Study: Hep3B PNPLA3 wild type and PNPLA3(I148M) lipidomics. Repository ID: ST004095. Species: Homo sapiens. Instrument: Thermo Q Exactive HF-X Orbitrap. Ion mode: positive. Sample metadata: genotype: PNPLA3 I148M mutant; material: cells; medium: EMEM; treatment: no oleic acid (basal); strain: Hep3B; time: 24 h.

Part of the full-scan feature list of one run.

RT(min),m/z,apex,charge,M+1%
0.87,258.1099,3.0e7,1,9
0.87,280.0918,1.2e7,1,9
0.87,217.1046,7.9e6,1,8
0.95,273.1671,8.9e6,1,13
1.11,432.2377,4.9e7,1,27
1.12,460.2688,9.2e7,1,29
1.12,415.2111,8.8e7,1,26
1.12,453.1670,9.6e6,1,30
1.14,459.2486,2.3e7,1,27
1.14,437.1930,1.1e7,1,29
1.14,488.2640,9.0e6,1,30
1.26,244.2059,1.1e7,1,18
1.38,393.3291,2.3e7,2,54
1.42,365.1358,9.9e6,1,23
1.87,494.3241,7.6e6,1,28
1.99,282.2790,9.9e6,1,20
1.99,300.2896,9.5e6,1,21
2.55,496.3394,2.3e8,1,27
2.57,518.3216,1.4e7,1,26
2.60,454.2925,3.4e7,1,24
2.69,551.3809,8.6e6,1,30
2.71,529.3991,1.7e8,1,28
2.71,528.3930,1.1e7,-,-
2.72,522.3555,3.6e7,1,30
2.75,487.3522,1.8e7,1,27
2.76,480.3084,1.1e7,1,26
3.18,510.3557,7.4e6,1,29
3.97,524.3708,1.7e8,1,29
3.97,546.3526,1.0e7,1,30
4.01,482.3239,3.6e7,1,26
5.41,701.6190,2.1e7,1,50
5.70,391.2839,6.3e7,1,27
5.70,429.2399,1.7e7,1,29
5.72,413.2658,4.4e7,1,26
5.72,803.5427,3.2e7,1,53
5.72,454.2924,1.2e7,1,29
5.72,436.3415,8.4e6,1,28
6.23,681.6505,9.8e6,1,45
6.45,745.6565,7.9e6,-,-
6.55,681.6504,1.0e7,1,49
6.55,723.6009,7.8e6,1,48
7.06,702.6223,1.3e7,-,-
7.11,701.6190,2.7e7,-,-
7.46,884.5436,2.0e7,1,57
7.46,385.2735,1.3e7,1,27
8.50,752.5223,4.2e7,1,48
8.68,778.5380,5.9e7,1,50
8.71,812.5432,1.1e7,1,49
8.75,736.4908,2.7e7,1,45
8.89,838.5592,5.3e7,1,52
8.89,339.2892,2.4e7,1,24
8.89,385.2735,2.1e7,1,27
8.89,821.5324,1.4e7,1,53
8.92,675.5436,6.4e7,1,41
9.15,678.5066,2.8e8,1,41
9.15,700.4885,2.1e7,1,41
9.18,701.5590,1.4e8,1,43
9.18,723.5409,1.2e7,1,40
9.20,736.4907,1.9e7,1,49
9.25,854.5687,8.7e6,1,54
9.27,804.5532,4.6e7,1,51
9.27,766.5375,1.7e7,1,48
9.33,806.5599,7.6e6,-,-
9.34,704.5221,3.8e8,1,42
9.34,726.5040,2.7e7,1,45
9.38,762.5062,4.7e7,1,50
9.38,900.5592,1.2e7,1,53
9.38,623.5027,8.5e6,1,46
9.40,792.5534,1.3e7,1,49
9.43,776.5192,9.5e6,1,45
9.45,754.5376,1.4e8,1,47
9.53,750.5065,7.3e6,1,43
9.55,808.5118,2.7e7,1,55
9.57,712.4908,2.0e7,1,46
9.62,688.4911,1.7e7,1,44
9.62,830.5691,1.1e7,1,55
9.63,732.5442,3.5e7,1,18
9.63,752.5197,2.0e7,1,47
9.66,834.5274,1.1e7,1,57
9.69,728.5219,8.9e6,1,48
9.70,730.5379,3.0e8,1,45
9.72,876.5593,5.0e7,1,51
9.72,599.5032,4.8e7,1,41
9.72,859.5327,1.7e7,1,48
9.73,738.5063,1.1e8,1,46
9.75,689.5590,1.2e8,1,43
9.78,856.5848,1.1e7,1,53
9.79,902.5750,4.6e7,1,53
9.81,625.5189,3.7e7,1,47
9.81,885.5484,1.5e7,1,55
9.88,778.5353,1.1e7,1,47
9.91,784.5121,3.6e7,1,47
9.91,734.4966,2.2e7,1,43
9.93,549.4876,1.7e7,1,36
9.93,792.5535,1.3e7,1,52
9.97,692.5224,8.8e7,1,42
9.97,714.5061,2.8e7,1,45
10.02,810.5274,1.9e7,1,53
10.02,750.5073,1.0e7,1,39
10.02,818.5693,8.1e6,1,50
